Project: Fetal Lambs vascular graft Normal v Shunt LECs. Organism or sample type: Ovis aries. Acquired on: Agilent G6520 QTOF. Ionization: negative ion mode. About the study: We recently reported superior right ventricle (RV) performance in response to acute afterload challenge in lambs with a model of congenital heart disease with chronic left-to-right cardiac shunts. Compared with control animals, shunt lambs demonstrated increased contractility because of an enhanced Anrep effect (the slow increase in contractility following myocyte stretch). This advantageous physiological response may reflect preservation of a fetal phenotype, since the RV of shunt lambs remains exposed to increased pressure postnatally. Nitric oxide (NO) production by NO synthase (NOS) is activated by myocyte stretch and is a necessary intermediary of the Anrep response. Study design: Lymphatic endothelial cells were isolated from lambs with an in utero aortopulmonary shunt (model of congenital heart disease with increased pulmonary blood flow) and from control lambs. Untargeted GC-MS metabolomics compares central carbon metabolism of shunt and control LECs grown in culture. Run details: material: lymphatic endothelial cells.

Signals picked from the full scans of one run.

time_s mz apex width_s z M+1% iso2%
968 194.902 2.1e3 14 - - -
969 207.066 3.1e3 257 - - -
969 343.017 2.7e3 9 - - -
969 437.056 1.8e3 6 - - -
970 784.148 1.6e4 11 1 36 10
970 193.984 1.8e3 7 - - -
972 265.042 5.1e4 13 - - -
972 96.969 5.1e3 15 - - -
972 264.038 3.7e3 14 - - -
972 531.090 3.0e3 9 - - -
973 363.009 1.2e4 9 - - -
973 259.022 8.9e3 14 1 9 -
973 174.939 3.4e3 8 - - -
973 384.989 2.6e3 9 - - -
974 356.989 2.1e3 10 - - -
974 386.999 1.7e3 9 - - -
975 289.032 7.0e3 13 1 8 -
976 118.942 5.6e3 11 - - -
978 252.913 6.8e3 10 1 12 -
980 288.950 3.4e3 8 - - -
980 366.924 1.8e3 8 - - -
986 235.007 4.5e3 19 1 12 -
989 186.998 1.8e3 4 - - -
995 346.055 1.9e4 11 1 15 -
995 368.036 1.9e3 11 - - -
996 77.040 1.1e4 15 1 7 -
997 121.029 1.6e5 16 1 8 1
997 165.019 1.2e5 16 1 10 -
999 187.001 4.5e3 13 - - -
1019 192.996 3.3e3 55 - - -
1020 252.911 1.8e3 12 - - -
1024 234.912 1.9e3 12 - - -
1025 174.950 2.2e3 30 - - -
1026 234.915 2.0e3 16 - - -
1030 232.924 1.6e3 47 - - -
1042 378.989 7.4e3 25 - - -
1043 179.022 3.4e3 15 - - -
1043 134.036 3.3e3 19 - - -
1044 417.097 2.0e3 24 - - -
1045 197.039 8.5e4 22 - - -
